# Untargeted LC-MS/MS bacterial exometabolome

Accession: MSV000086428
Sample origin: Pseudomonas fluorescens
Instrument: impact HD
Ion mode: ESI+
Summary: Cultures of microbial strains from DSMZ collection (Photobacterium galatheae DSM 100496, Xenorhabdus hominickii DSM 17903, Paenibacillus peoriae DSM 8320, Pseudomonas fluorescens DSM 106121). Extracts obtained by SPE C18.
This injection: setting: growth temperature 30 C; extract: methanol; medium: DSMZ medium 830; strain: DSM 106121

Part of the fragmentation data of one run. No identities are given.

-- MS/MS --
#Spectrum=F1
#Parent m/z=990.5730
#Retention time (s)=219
229.132: 38
244.106: 18
245.094: 20
360.183: 21
473.271: 58
549.260: 26
713.434: 18
759.410: 18
946.548: 92
947.544: 35
948.550: 16
987.556: 38
988.524: 42
990.572: 1000

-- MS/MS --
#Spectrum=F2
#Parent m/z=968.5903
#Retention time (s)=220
296.180: 42
298.159: 111
376.212: 47
397.235: 248
398.238: 53
468.313: 52
473.270: 1000
474.274: 262
475.276: 52
478.297: 34
496.309: 295
497.312: 76
572.342: 58
968.590: 216

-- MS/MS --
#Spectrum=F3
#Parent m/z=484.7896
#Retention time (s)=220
70.013: 455
120.040: 364
132.064: 323
169.101: 217
197.101: 289
279.151: 192
280.147: 178
296.179: 416
297.172: 222
298.160: 784
369.237: 223
397.235: 1000
398.238: 307
473.271: 231

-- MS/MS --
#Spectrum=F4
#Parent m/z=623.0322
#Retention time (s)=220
289.926: 42
331.937: 69
351.946: 64
393.960: 145
413.967: 102
415.964: 112
455.981: 158
457.977: 47
475.988: 163
477.983: 317
540.003: 855
541.005: 103
558.013: 322
623.032: 1000

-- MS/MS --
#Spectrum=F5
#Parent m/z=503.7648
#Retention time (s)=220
120.040: 203
144.010: 119
351.666: 598
352.168: 332
402.199: 201
425.204: 1000
425.707: 596
426.210: 185
453.239: 86
474.269: 176
481.750: 803
482.252: 327
482.756: 189
503.762: 229

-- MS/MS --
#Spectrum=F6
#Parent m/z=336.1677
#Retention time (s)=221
70.012: 381
84.032: 201
86.049: 173
110.028: 1000
120.040: 732
130.049: 267
144.011: 180
147.076: 242
212.095: 209
244.142: 458
292.967: 450
300.149: 262
323.156: 370
323.654: 178

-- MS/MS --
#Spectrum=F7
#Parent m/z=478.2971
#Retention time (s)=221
70.013: 283
125.068: 318
139.050: 99
167.121: 70
183.121: 78
195.122: 124
222.136: 1000
223.134: 171
229.131: 332
241.132: 117
250.134: 653
251.138: 124
326.193: 159
338.194: 159

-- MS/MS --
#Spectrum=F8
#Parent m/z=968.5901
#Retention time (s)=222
296.180: 40
298.159: 114
369.238: 40
376.212: 47
397.235: 273
398.238: 52
468.313: 47
473.270: 1000
474.273: 286
475.275: 54
496.309: 274
497.312: 84
572.342: 64
968.590: 210

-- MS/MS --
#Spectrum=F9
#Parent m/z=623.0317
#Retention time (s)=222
289.924: 40
291.921: 43
331.939: 101
351.946: 69
393.959: 132
413.967: 126
415.962: 104
455.981: 142
475.987: 162
477.982: 311
540.003: 829
541.005: 92
558.013: 315
623.031: 1000

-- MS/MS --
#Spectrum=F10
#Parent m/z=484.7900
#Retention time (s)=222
70.013: 292
120.041: 344
132.064: 315
199.079: 271
229.129: 257
279.151: 196
296.177: 325
297.172: 281
298.160: 789
369.239: 306
395.253: 180
397.236: 1000
468.311: 198
473.271: 199

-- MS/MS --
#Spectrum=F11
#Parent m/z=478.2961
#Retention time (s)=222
70.013: 375
116.028: 120
125.068: 401
144.009: 111
183.121: 124
195.120: 186
222.136: 1000
223.136: 149
229.131: 389
241.130: 134
250.133: 574
326.193: 167
338.194: 182
364.172: 131

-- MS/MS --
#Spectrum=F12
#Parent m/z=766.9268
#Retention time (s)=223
227.077: 302
229.130: 296
344.168: 930
345.169: 230
360.178: 329
381.198: 216
409.199: 1000
410.204: 236
480.276: 275
508.273: 767
509.275: 268
583.322: 759
584.323: 274
607.342: 230

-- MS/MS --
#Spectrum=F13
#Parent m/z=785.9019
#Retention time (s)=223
86.048: 204
197.100: 135
211.123: 168
229.128: 402
244.110: 178
344.163: 224
360.180: 140
409.194: 155
473.267: 251
474.270: 152
508.278: 165
736.367: 237
736.864: 131
785.903: 1000

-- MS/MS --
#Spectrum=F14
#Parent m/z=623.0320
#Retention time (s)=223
331.940: 90
351.947: 66
393.960: 165
413.967: 121
415.963: 103
455.979: 177
457.977: 50
475.988: 149
477.983: 290
478.979: 48
540.003: 797
541.005: 83
558.014: 275
623.032: 1000

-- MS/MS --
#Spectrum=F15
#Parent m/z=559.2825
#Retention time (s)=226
120.040: 110
396.692: 108
407.186: 134
429.200: 247
429.702: 143
453.238: 117
479.735: 173
480.236: 104
480.726: 192
481.226: 107
502.739: 802
503.240: 479
503.742: 156
559.283: 1000

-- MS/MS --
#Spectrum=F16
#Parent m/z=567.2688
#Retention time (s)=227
70.013: 254
86.048: 308
169.101: 300
381.673: 598
392.171: 345
461.726: 308
465.707: 1000
466.204: 340
473.267: 254
478.716: 278
487.722: 454
488.220: 301
545.756: 281
567.270: 485

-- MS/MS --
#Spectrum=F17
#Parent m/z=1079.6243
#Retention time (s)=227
376.212: 32
409.199: 102
473.270: 1000
474.273: 266
475.276: 45
480.276: 37
508.272: 173
509.276: 45
572.344: 40
607.345: 83
608.347: 32

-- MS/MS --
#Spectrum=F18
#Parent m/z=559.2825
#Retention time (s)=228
120.040: 119
407.185: 133
429.200: 289
429.703: 138
453.236: 124
479.734: 195
480.235: 140
480.725: 222
493.733: 132
502.739: 806
503.241: 483
503.740: 201
537.272: 114
559.283: 1000

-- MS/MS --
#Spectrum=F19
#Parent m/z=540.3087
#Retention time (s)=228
70.012: 281
120.040: 284
169.102: 682
197.100: 273
296.181: 366
310.123: 402
342.169: 273
381.202: 356
395.255: 566
409.199: 622
473.271: 1000
474.271: 399
492.312: 328
508.272: 559

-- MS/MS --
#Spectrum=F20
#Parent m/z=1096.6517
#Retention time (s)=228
409.199: 62
473.271: 1000
474.273: 271
475.273: 52
480.276: 34
508.271: 148
509.277: 49
572.339: 50
607.346: 113

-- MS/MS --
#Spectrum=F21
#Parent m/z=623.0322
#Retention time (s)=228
289.924: 49
331.939: 95
351.947: 51
393.960: 148
413.968: 99
415.963: 124
455.980: 155
457.976: 52
475.990: 186
477.984: 333
540.003: 859
541.004: 84
558.014: 291
623.032: 1000

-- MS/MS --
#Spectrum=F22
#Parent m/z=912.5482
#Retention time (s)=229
200.076: 278
217.093: 250
242.189: 182
270.186: 572
271.120: 327
274.120: 214
469.296: 559
540.337: 1000
541.338: 295
572.304: 161
639.409: 396
640.413: 165
643.343: 155
696.431: 243

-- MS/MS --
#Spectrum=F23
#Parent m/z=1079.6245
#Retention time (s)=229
376.214: 31
409.199: 100
473.270: 1000
474.274: 308
475.275: 38
508.273: 189
509.277: 53
572.342: 47
607.344: 90
608.350: 31

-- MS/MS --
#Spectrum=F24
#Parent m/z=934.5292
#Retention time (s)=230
229.131: 9
270.185: 17
370.198: 8
469.296: 8
473.275: 10
540.340: 22
541.337: 16
542.345: 8
833.476: 21
834.484: 11
872.528: 18
890.498: 10
916.531: 9
934.529: 1000

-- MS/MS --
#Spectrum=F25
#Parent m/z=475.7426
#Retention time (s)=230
325.170: 154
353.683: 121
361.154: 165
371.669: 167
380.675: 173
425.218: 1000
425.717: 494
426.217: 204
444.740: 882
445.243: 482
445.742: 190
453.730: 112
466.736: 190
475.743: 737

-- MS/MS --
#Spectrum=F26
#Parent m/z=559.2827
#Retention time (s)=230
396.690: 138
407.188: 119
407.691: 150
429.203: 350
453.238: 117
457.719: 156
479.735: 188
480.235: 113
480.723: 238
502.740: 758
503.237: 360
503.740: 179
550.272: 146
559.282: 1000

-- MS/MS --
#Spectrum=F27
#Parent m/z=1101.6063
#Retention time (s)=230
229.129: 48
344.163: 35
427.255: 30
473.269: 263
474.272: 297
475.275: 47
508.280: 41
608.341: 51
710.442: 34
920.491: 29
948.542: 49
988.528: 55
1057.584: 28
1101.604: 1000

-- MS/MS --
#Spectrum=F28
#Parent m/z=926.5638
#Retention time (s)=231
200.076: 150
217.093: 226
270.187: 391
271.121: 210
370.197: 236
441.238: 164
469.296: 424
470.300: 112
540.337: 1000
541.340: 291
639.409: 625
640.412: 234
710.449: 619
711.452: 248

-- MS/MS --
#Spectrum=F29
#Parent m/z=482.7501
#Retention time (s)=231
325.169: 380
325.671: 158
360.690: 299
378.679: 129
387.685: 218
423.218: 155
432.225: 957
432.725: 595
433.226: 135
451.749: 943
452.251: 575
452.752: 166
473.745: 169
482.751: 1000

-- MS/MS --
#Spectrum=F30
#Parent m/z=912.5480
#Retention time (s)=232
200.076: 316
217.093: 470
242.190: 308
270.187: 842
271.121: 381
308.124: 778
469.295: 555
526.321: 540
540.337: 1000
541.337: 378
625.391: 410
639.410: 482
643.340: 317
696.431: 583

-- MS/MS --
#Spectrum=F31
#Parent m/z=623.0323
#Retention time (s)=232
331.941: 102
351.946: 51
353.944: 45
393.960: 156
413.966: 102
415.963: 122
455.981: 159
457.980: 48
475.987: 163
477.984: 297
540.003: 763
541.006: 84
558.015: 300
623.033: 1000

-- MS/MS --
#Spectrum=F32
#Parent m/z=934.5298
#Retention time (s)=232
201.083: 23
270.189: 24
271.119: 63
469.302: 31
470.305: 19
482.751: 24
540.339: 48
541.335: 34
639.408: 32
640.416: 31
710.454: 24
792.362: 20
833.487: 25
934.531: 1000

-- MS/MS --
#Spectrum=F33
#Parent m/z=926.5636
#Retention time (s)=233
200.076: 173
217.093: 254
270.187: 410
271.121: 250
341.230: 129
370.197: 222
441.238: 157
469.296: 411
540.337: 1000
541.340: 282
639.409: 534
640.411: 223
710.448: 493
711.451: 227

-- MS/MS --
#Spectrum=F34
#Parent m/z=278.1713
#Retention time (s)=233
91.008: 425
105.026: 620
117.029: 658
155.051: 435
178.047: 265
179.055: 372
191.057: 1000
192.063: 272
203.058: 271
204.066: 304
205.074: 567
218.083: 647
233.109: 839
278.172: 424

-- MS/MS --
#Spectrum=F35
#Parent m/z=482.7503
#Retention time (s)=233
325.169: 442
325.669: 187
360.690: 296
361.191: 165
387.685: 201
432.224: 1000
432.725: 522
433.225: 168
451.749: 888
452.249: 583
452.752: 188
460.734: 142
473.745: 182
482.751: 981

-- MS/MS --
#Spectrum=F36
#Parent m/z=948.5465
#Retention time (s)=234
200.078: 7
229.131: 6
270.188: 10
469.295: 8
540.339: 15
541.338: 8
639.405: 12
710.451: 20
792.356: 8
847.503: 14
886.546: 15
887.551: 8
920.486: 10
948.545: 1000

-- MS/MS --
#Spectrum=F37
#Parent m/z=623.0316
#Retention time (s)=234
289.926: 47
331.940: 89
351.946: 43
393.960: 161
413.968: 89
415.965: 89
455.982: 154
457.977: 44
475.987: 161
477.983: 311
540.004: 767
541.006: 88
558.014: 271
623.032: 1000

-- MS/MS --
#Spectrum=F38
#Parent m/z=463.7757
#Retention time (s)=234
70.013: 193
101.026: 185
110.028: 171
200.074: 730
217.093: 929
218.097: 167
224.177: 141
242.190: 1000
243.189: 150
270.186: 497
271.120: 363
271.184: 120
353.170: 123
441.242: 150

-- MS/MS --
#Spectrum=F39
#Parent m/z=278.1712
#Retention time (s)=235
91.007: 470
105.026: 593
117.029: 679
129.031: 295
155.052: 429
178.047: 324
179.055: 393
191.057: 1000
203.058: 310
204.066: 396
205.074: 625
218.084: 718
233.109: 860
278.172: 392

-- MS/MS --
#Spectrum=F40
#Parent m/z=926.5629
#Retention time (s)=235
200.075: 168
217.093: 259
242.189: 124
270.188: 419
271.121: 193
370.197: 251
441.238: 172
469.297: 379
540.336: 1000
541.341: 298
639.409: 584
640.411: 194
710.449: 517
711.450: 209

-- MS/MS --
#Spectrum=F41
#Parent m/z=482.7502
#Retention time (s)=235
325.169: 328
325.672: 227
360.691: 332
368.160: 189
378.679: 184
387.685: 237
423.220: 252
432.224: 961
432.728: 532
451.748: 793
452.252: 506
452.755: 154
460.741: 161
482.750: 1000

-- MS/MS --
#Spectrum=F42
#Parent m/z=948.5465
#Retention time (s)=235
229.131: 10
244.143: 8
270.186: 9
271.118: 9
473.264: 11
480.240: 9
540.336: 10
639.418: 8
847.506: 21
848.489: 10
886.528: 12
904.534: 15
930.567: 9
948.546: 1000

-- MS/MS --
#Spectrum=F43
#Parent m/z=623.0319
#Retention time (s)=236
331.938: 88
351.947: 51
353.944: 45
393.959: 167
413.968: 124
415.964: 105
455.979: 128
475.988: 159
477.983: 291
540.003: 791
541.005: 68
558.013: 285
623.032: 1000

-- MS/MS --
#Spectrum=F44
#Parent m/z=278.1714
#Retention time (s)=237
91.007: 471
105.026: 629
117.029: 580
155.051: 448
178.047: 276
179.055: 374
191.057: 1000
192.063: 295
203.059: 298
204.065: 391
205.074: 624
218.084: 671
233.109: 819
278.171: 375

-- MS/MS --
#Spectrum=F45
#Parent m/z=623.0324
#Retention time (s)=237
289.925: 57
331.939: 89
351.947: 73
393.960: 155
413.967: 122
415.963: 116
455.979: 137
457.976: 58
475.988: 185
477.983: 375
540.003: 893
541.005: 89
558.014: 331
623.032: 1000

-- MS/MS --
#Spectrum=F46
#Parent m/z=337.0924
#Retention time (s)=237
70.012: 53
84.032: 50
101.908: 36
110.028: 334
120.039: 39
129.064: 69
130.048: 55
144.008: 1000
145.010: 47
147.077: 65
217.108: 55
244.143: 109
292.967: 110
337.091: 247

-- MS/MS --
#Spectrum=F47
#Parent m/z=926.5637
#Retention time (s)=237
217.092: 278
270.189: 451
271.120: 231
358.255: 172
370.196: 297
441.243: 188
469.293: 420
540.337: 1000
541.343: 313
639.411: 545
640.409: 270
710.450: 527
711.449: 331
923.020: 300

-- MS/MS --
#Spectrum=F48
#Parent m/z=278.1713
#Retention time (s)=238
91.007: 360
105.027: 587
117.029: 733
155.051: 403
178.047: 252
179.055: 297
191.057: 1000
192.062: 268
203.058: 346
204.066: 372
205.074: 520
218.084: 752
233.109: 804
278.172: 490

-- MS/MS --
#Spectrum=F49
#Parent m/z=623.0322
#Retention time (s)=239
289.925: 57
331.938: 69
351.947: 63
393.959: 173
413.969: 124
415.965: 116
455.979: 130
457.975: 45
475.988: 163
477.983: 303
540.003: 900
541.005: 82
558.014: 281
623.033: 1000

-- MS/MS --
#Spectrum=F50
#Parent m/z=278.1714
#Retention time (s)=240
91.008: 546
105.026: 511
117.028: 632
155.051: 326
178.047: 236
179.055: 296
191.057: 1000
192.063: 228
203.059: 238
204.066: 339
205.074: 566
218.084: 604
233.109: 634
278.172: 312

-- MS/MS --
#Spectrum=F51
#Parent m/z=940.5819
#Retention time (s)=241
200.076: 141
217.095: 236
256.206: 129
271.118: 197
284.204: 310
370.193: 188
441.234: 165
483.307: 359
554.352: 1000
555.360: 234
653.426: 599
654.424: 196
724.458: 507
725.466: 235

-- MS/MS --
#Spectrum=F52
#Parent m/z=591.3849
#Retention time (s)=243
70.012: 57
110.028: 55
129.065: 62
195.119: 53
222.135: 224
223.134: 84
229.132: 569
230.134: 117
250.132: 307
251.133: 60
279.176: 70
280.176: 48
337.089: 1000
338.096: 177

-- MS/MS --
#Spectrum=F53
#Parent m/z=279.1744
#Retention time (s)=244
91.008: 679
98.930: 322
105.026: 500
117.029: 723
155.050: 371
178.049: 364
179.055: 305
191.057: 1000
203.059: 436
204.065: 310
205.073: 563
218.082: 722
233.109: 638
279.172: 334

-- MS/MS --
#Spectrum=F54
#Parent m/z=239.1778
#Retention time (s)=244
79.005: 384
91.007: 471
93.024: 713
95.005: 117
95.039: 114
98.930: 1000
105.027: 214
107.043: 269
116.945: 621
121.061: 98
133.063: 260
134.959: 500
152.972: 170
163.115: 239

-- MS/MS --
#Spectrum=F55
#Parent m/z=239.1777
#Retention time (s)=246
79.005: 114
80.986: 44
81.020: 46
91.009: 122
93.022: 139
98.930: 962
105.025: 55
107.044: 100
116.944: 1000
134.959: 385
147.081: 60
152.973: 240
163.115: 55
194.977: 63

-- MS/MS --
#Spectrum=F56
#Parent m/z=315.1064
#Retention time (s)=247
98.931: 206
104.991: 534
110.028: 129
112.069: 60
121.061: 66
125.030: 61
129.066: 75
144.008: 61
149.024: 1000
150.028: 82
156.043: 79
176.961: 72
194.976: 98
208.938: 63

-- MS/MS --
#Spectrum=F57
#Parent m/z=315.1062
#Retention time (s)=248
70.012: 58
98.931: 208
101.905: 57
104.990: 423
110.028: 82
116.945: 187
134.957: 90
149.025: 1000
150.026: 165
156.043: 60
194.972: 183
212.982: 81
215.959: 66
292.967: 106

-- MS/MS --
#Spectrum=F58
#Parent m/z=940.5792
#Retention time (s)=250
200.078: 312
217.095: 589
270.226: 261
271.119: 427
274.119: 287
298.222: 824
497.327: 570
554.354: 299
568.367: 1000
569.379: 367
643.340: 257
653.425: 276
667.440: 469
724.466: 449

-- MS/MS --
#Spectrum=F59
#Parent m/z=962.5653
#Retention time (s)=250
155.041: 26
226.132: 39
229.127: 46
360.177: 43
390.194: 30
489.239: 29
568.368: 49
595.286: 27
861.511: 34
900.566: 44
962.562: 1000

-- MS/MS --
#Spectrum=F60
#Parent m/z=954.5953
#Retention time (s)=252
200.075: 174
217.094: 294
270.224: 153
271.121: 260
298.221: 459
370.196: 307
441.238: 194
497.329: 472
568.369: 1000
569.371: 357
667.440: 577
668.444: 252
738.481: 544
739.482: 260
